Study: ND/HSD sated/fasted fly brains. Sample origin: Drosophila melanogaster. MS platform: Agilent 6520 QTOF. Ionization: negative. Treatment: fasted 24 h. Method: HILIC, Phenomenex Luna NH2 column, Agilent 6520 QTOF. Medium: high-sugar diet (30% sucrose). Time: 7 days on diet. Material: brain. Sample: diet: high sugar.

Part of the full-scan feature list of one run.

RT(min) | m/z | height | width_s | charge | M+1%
13.61 | 234.925 | 7.2e2 | 10 | - | -
13.63 | 177.985 | 8.2e2 | 10 | - | -
13.64 | 352.869 | 8.3e2 | 9 | - | -
13.66 | 255.235 | 1.3e3 | 7 | 1 | 22
13.66 | 114.925 | 7.7e2 | 8 | - | -
13.68 | 143.107 | 1.1e3 | 102 | - | -
13.71 | 270.933 | 8.1e2 | 23 | - | -
13.73 | 180.947 | 7.2e2 | 9 | - | -
13.74 | 247.048 | 7.3e2 | 18 | - | -
13.76 | 216.922 | 6.5e2 | 6 | - | -
13.78 | 140.938 | 9.7e2 | 36 | - | -
13.79 | 247.042 | 7.0e2 | 8 | - | -
13.81 | 210.915 | 8.6e2 | 32 | - | -
13.83 | 156.949 | 1.7e3 | 7 | - | -
13.84 | 235.179 | 7.1e2 | 17 | - | -
13.86 | 302.146 | 1.4e3 | 20 | - | -
13.88 | 156.989 | 1.3e3 | 20 | - | -
13.89 | 258.920 | 1.1e3 | 20 | - | -
13.89 | 192.955 | 7.8e2 | 32 | - | -
13.91 | 310.886 | 1.0e3 | 7 | - | -
13.93 | 174.952 | 1.8e3 | 19 | - | -
13.93 | 195.085 | 1.6e3 | 27 | - | -
13.93 | 255.231 | 1.5e3 | 16 | - | -
13.94 | 227.200 | 7.6e2 | 15 | - | -
13.96 | 233.046 | 6.5e2 | 7 | - | -
13.96 | 230.915 | 6.4e2 | 40 | - | -
13.98 | 993.507 | 1.2e3 | 15 | - | -
13.98 | 227.203 | 8.5e2 | 19 | - | -
14.03 | 254.902 | 1.0e3 | 7 | - | -
14.03 | 270.932 | 1.0e3 | 5 | - | -
14.04 | 255.105 | 9.2e2 | 29 | - | -
14.06 | 178.059 | 8.4e2 | 56 | - | -
14.08 | 254.957 | 1.9e3 | 12 | 1 | 20
14.08 | 994.006 | 1.0e3 | 14 | 2 | 64
14.08 | 992.998 | 1.0e3 | 15 | - | -
14.09 | 195.072 | 1.3e3 | 5 | - | -
14.09 | 244.904 | 6.7e2 | 13 | - | -
14.11 | 254.904 | 7.6e2 | 13 | - | -
14.11 | 235.182 | 7.1e2 | 24 | - | -
14.11 | 230.920 | 6.5e2 | 9 | - | -
14.14 | 1000.930 | 1.1e3 | 37 | - | -
14.16 | 989.977 | 1.3e3 | 16 | 2 | 97
14.16 | 247.040 | 7.8e2 | 22 | - | -
14.16 | 199.168 | 6.6e2 | 16 | - | -
14.18 | 156.948 | 1.8e3 | 94 | - | -
14.18 | 156.987 | 1.1e3 | 21 | - | -
14.18 | 231.061 | 6.5e2 | 8 | - | -
14.19 | 258.922 | 1.3e3 | 19 | - | -
14.19 | 336.904 | 1.0e3 | 6 | - | -
14.19 | 211.060 | 7.6e2 | 46 | - | -
14.21 | 195.082 | 1.5e3 | 9 | - | -
14.21 | 176.045 | 1.3e3 | 38 | - | -
14.23 | 217.001 | 9.2e2 | 30 | - | -
14.26 | 983.972 | 7.9e2 | 19 | - | -
14.28 | 987.984 | 8.6e2 | 18 | 2 | 90
14.29 | 255.233 | 1.6e3 | 46 | - | -
14.29 | 996.011 | 1.5e3 | 170 | - | -
14.29 | 966.476 | 1.5e3 | 16 | - | -
14.29 | 975.961 | 1.4e3 | 13 | 2 | 86
14.29 | 336.900 | 1.2e3 | 61 | - | -
14.29 | 986.975 | 9.1e2 | 9 | 2 | 98
14.31 | 254.959 | 1.8e3 | 46 | - | -
14.31 | 220.888 | 9.5e2 | 44 | - | -
14.31 | 121.030 | 7.7e2 | 15 | - | -
14.31 | 140.941 | 6.5e2 | 8 | - | -
14.33 | 217.003 | 9.3e2 | 6 | - | -
14.33 | 208.934 | 8.9e2 | 37 | - | -
14.34 | 988.479 | 7.1e2 | 6 | - | -
14.36 | 288.907 | 1.1e3 | 30 | - | -
14.36 | 247.046 | 9.3e2 | 16 | - | -
14.36 | 967.999 | 6.8e2 | 25 | - | -
14.39 | 248.972 | 1.9e3 | 45 | - | -
14.39 | 1002.931 | 8.3e2 | 7 | - | -
14.41 | 156.990 | 9.4e2 | 4 | - | -
14.41 | 235.180 | 8.2e2 | 42 | - | -
14.43 | 171.139 | 9.6e2 | 20 | - | -
14.43 | 192.955 | 7.2e2 | 23 | - | -
14.44 | 974.477 | 6.7e2 | 13 | - | -
14.48 | 950.955 | 1.6e3 | 13 | 2 | 95
14.48 | 150.941 | 6.7e2 | 16 | - | -
14.49 | 171.135 | 8.2e2 | 7 | - | -
14.51 | 155.947 | 1.6e3 | 87 | - | -
14.51 | 951.961 | 1.1e3 | 16 | - | -
14.53 | 325.019 | 7.5e2 | 47 | - | -
14.54 | 214.925 | 9.2e2 | 10 | - | -
14.54 | 121.026 | 8.6e2 | 6 | - | -
14.54 | 352.866 | 7.8e2 | 12 | - | -
14.58 | 217.004 | 9.4e2 | 15 | - | -
14.58 | 254.901 | 8.6e2 | 15 | - | -
14.59 | 208.071 | 7.0e2 | 12 | - | -
14.61 | 337.077 | 1.9e3 | 25 | - | -
14.61 | 294.892 | 7.1e2 | 28 | - | -
14.61 | 352.858 | 6.9e2 | 18 | - | -
14.63 | 156.986 | 1.1e3 | 60 | - | -
14.68 | 195.083 | 1.2e3 | 8 | - | -
14.68 | 176.043 | 9.8e2 | 9 | - | -
14.69 | 233.924 | 1.6e3 | 42 | - | -
14.69 | 138.942 | 1.5e3 | 13 | - | -
14.69 | 212.909 | 9.9e2 | 16 | - | -
14.71 | 210.916 | 1.9e3 | 60 | - | -
14.71 | 314.926 | 6.4e2 | 9 | - | -
14.76 | 135.027 | 6.6e2 | 14 | - | -
14.78 | 270.930 | 7.9e2 | 13 | - | -
14.79 | 217.003 | 1.0e3 | 5 | - | -
14.79 | 174.106 | 7.1e2 | 25 | - | -
14.83 | 254.961 | 1.0e3 | 10 | - | -
14.84 | 246.895 | 6.6e2 | 15 | - | -
14.86 | 176.930 | 7.8e2 | 15 | - | -
14.86 | 330.899 | 6.4e2 | 50 | - | -
14.88 | 254.899 | 8.5e2 | 37 | - | -
14.88 | 274.881 | 7.0e2 | 24 | - | -
14.91 | 192.954 | 9.1e2 | 8 | - | -
14.91 | 293.890 | 7.2e2 | 23 | - | -
14.93 | 137.933 | 6.5e2 | 9 | - | -
14.94 | 195.085 | 1.3e3 | 22 | - | -
14.94 | 285.100 | 6.4e2 | 19 | - | -
14.99 | 255.233 | 1.3e3 | 90 | - | -
15.01 | 352.863 | 6.9e2 | 8 | - | -
15.03 | 143.107 | 1.2e3 | 31 | - | -
15.03 | 176.046 | 9.8e2 | 35 | - | -
15.03 | 122.969 | 9.1e2 | 8 | - | -
15.03 | 370.865 | 7.9e2 | 19 | - | -
15.03 | 196.906 | 6.6e2 | 11 | - | -
15.04 | 193.046 | 6.5e2 | 24 | - | -
15.09 | 247.043 | 8.6e2 | 38 | - | -
15.09 | 366.886 | 6.6e2 | 46 | - | -
15.11 | 211.056 | 8.9e2 | 6 | - | -
15.11 | 233.045 | 6.4e2 | 20 | - | -
15.13 | 192.951 | 8.4e2 | 6 | - | -
15.13 | 293.891 | 8.3e2 | 20 | - | -
15.13 | 274.880 | 6.8e2 | 29 | - | -
15.13 | 150.942 | 6.6e2 | 19 | - | -
15.18 | 1000.925 | 9.8e2 | 26 | - | -
15.18 | 827.224 | 8.5e2 | 13 | - | -
15.19 | 370.869 | 9.9e2 | 17 | - | -
15.23 | 214.920 | 1.1e3 | 35 | - | -
15.23 | 270.931 | 9.6e2 | 22 | - | -
15.23 | 212.910 | 9.3e2 | 41 | - | -
15.26 | 176.984 | 1.8e3 | 11 | - | -
15.26 | 983.997 | 8.0e2 | 24 | - | -
15.28 | 258.920 | 1.8e3 | 85 | - | -
15.28 | 364.889 | 1.2e3 | 49 | - | -
15.28 | 283.262 | 9.1e2 | 24 | - | -
15.29 | 192.954 | 8.4e2 | 41 | - | -
15.31 | 288.908 | 1.7e3 | 74 | - | -
15.31 | 352.858 | 9.1e2 | 30 | - | -
15.31 | 294.886 | 8.5e2 | 18 | - | -
15.33 | 214.917 | 1.1e3 | 12 | - | -
15.33 | 230.914 | 6.4e2 | 41 | - | -
15.38 | 283.266 | 8.5e2 | 32 | - | -
15.41 | 233.924 | 1.9e3 | 50 | - | -
15.43 | 270.930 | 8.7e2 | 29 | - | -
15.43 | 248.873 | 7.1e2 | 33 | - | -
15.43 | 154.061 | 7.0e2 | 10 | - | -
15.46 | 270.881 | 1.4e3 | 87 | - | -
15.46 | 247.046 | 6.5e2 | 17 | - | -
15.48 | 150.941 | 6.8e2 | 15 | - | -
15.51 | 188.904 | 1.1e3 | 17 | - | -
15.53 | 310.899 | 1.7e3 | 87 | - | -
15.53 | 171.138 | 7.8e2 | 20 | - | -
15.58 | 192.903 | 1.4e3 | 78 | - | -
15.58 | 293.892 | 6.9e2 | 14 | - | -
15.59 | 270.879 | 1.6e3 | 27 | - | -
15.61 | 248.872 | 7.9e2 | 11 | - | -
15.64 | 1000.927 | 1.2e3 | 19 | - | -
15.64 | 274.882 | 6.8e2 | 6 | - | -
15.71 | 88.041 | 1.8e3 | 12 | - | -
15.73 | 461.949 | 9.0e2 | 12 | - | -
15.74 | 383.972 | 1.8e3 | 13 | 1 | 22
15.74 | 114.020 | 1.5e3 | 12 | - | -
15.76 | 71.015 | 8.2e2 | 16 | - | -
15.78 | 209.979 | 1.2e3 | 14 | - | -
15.78 | 325.007 | 1.1e3 | 8 | - | -
15.78 | 171.140 | 6.5e2 | 12 | - | -
15.79 | 227.200 | 8.3e2 | 28 | - | -
15.79 | 340.977 | 7.3e2 | 7 | - | -
15.79 | 248.868 | 6.7e2 | 5 | - | -
15.81 | 233.926 | 1.0e3 | 8 | - | -
15.81 | 171.986 | 7.3e2 | 8 | - | -
15.81 | 487.100 | 6.4e2 | 11 | - | -
15.84 | 192.901 | 1.2e3 | 11 | - | -
15.86 | 317.039 | 1.4e3 | 15 | - | -
15.86 | 283.261 | 7.4e2 | 21 | - | -
15.88 | 301.065 | 1.6e3 | 9 | - | -
15.88 | 339.022 | 8.7e2 | 7 | - | -
15.91 | 223.994 | 8.0e2 | 8 | - | -
15.93 | 397.987 | 1.5e3 | 13 | - | -
15.94 | 562.034 | 1.2e3 | 15 | - | -
15.94 | 315.083 | 1.2e3 | 8 | - | -
15.96 | 315.079 | 1.3e3 | 13 | - | -
15.96 | 176.046 | 8.9e2 | 14 | - | -
15.96 | 283.265 | 7.9e2 | 9 | - | -
15.98 | 331.056 | 1.1e3 | 12 | - | -
16.09 | 230.860 | 8.0e2 | 24 | - | -
16.09 | 212.914 | 7.5e2 | 9 | - | -
16.13 | 283.262 | 6.7e2 | 10 | - | -
16.14 | 210.914 | 2.0e3 | 14 | - | -
16.14 | 174.955 | 1.7e3 | 29 | - | -
16.14 | 1041.041 | 1.1e3 | 29 | - | -
16.14 | 176.042 | 6.8e2 | 22 | - | -
